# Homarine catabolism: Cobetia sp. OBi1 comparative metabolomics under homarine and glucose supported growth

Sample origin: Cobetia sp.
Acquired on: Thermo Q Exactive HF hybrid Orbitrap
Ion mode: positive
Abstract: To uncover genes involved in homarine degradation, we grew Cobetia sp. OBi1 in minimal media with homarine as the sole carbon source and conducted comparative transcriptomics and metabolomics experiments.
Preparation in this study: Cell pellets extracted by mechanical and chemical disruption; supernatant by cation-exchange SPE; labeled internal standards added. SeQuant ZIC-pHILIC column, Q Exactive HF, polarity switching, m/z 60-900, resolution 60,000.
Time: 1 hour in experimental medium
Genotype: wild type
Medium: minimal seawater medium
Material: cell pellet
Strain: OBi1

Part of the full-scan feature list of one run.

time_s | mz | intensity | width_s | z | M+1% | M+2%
429 | 176.066 | 1.1e4 | 10 | - | - | -
429 | 204.117 | 1.0e4 | 15 | - | - | -
429 | 106.075 | 1.0e4 | 6 | - | - | -
429 | 231.054 | 1.0e4 | 22 | - | - | -
429 | 212.212 | 9.8e3 | 8 | - | - | -
429 | 318.300 | 9.8e3 | 29 | - | - | -
429 | 336.326 | 8.2e3 | 24 | - | - | -
429 | 129.077 | 8.2e3 | 9 | - | - | -
429 | 153.102 | 7.6e3 | 27 | - | - | -
429 | 281.086 | 4.9e4 | 13 | - | - | -
429 | 60.058 | 3.6e4 | 19 | - | - | -
429 | 400.888 | 2.1e4 | 24 | - | - | -
429 | 197.041 | 1.8e4 | 23 | - | - | -
429 | 198.124 | 1.6e4 | 11 | - | - | -
429 | 135.047 | 1.5e4 | 35 | - | - | -
429 | 257.153 | 1.5e4 | 41 | - | - | -
429 | 69.071 | 1.4e4 | 15 | - | - | -
429 | 166.098 | 1.4e4 | 42 | - | - | -
429 | 209.013 | 1.4e4 | 18 | - | - | -
429 | 333.079 | 1.2e4 | 26 | - | - | -
429 | 208.170 | 1.2e4 | 15 | - | - | -
429 | 382.083 | 1.1e4 | 41 | - | - | -
429 | 208.181 | 1.1e4 | 19 | - | - | -
429 | 438.379 | 1.1e4 | 9 | - | - | -
429 | 220.170 | 1.0e4 | 12 | - | - | -
430 | 225.207 | 7.2e4 | 133 | - | - | -
430 | 106.053 | 5.1e4 | 198 | - | - | -
430 | 135.077 | 3.8e4 | 155 | - | - | -
430 | 120.056 | 2.7e4 | 11 | - | - | -
430 | 313.144 | 2.1e4 | 118 | - | - | -
430 | 100.051 | 1.3e4 | 74 | - | - | -
430 | 798.131 | 1.2e4 | 21 | - | - | -
431 | 294.118 | 3.7e4 | 32 | - | - | -
431 | 110.035 | 3.7e4 | 22 | - | - | -
431 | 261.121 | 3.5e4 | 77 | - | - | -
431 | 176.092 | 1.4e4 | 22 | - | - | -
431 | 127.062 | 1.4e4 | 10 | - | - | -
431 | 108.069 | 1.2e4 | 44 | - | - | -
431 | 119.084 | 1.2e4 | 8 | - | - | -
431 | 429.016 | 1.2e4 | 20 | - | - | -
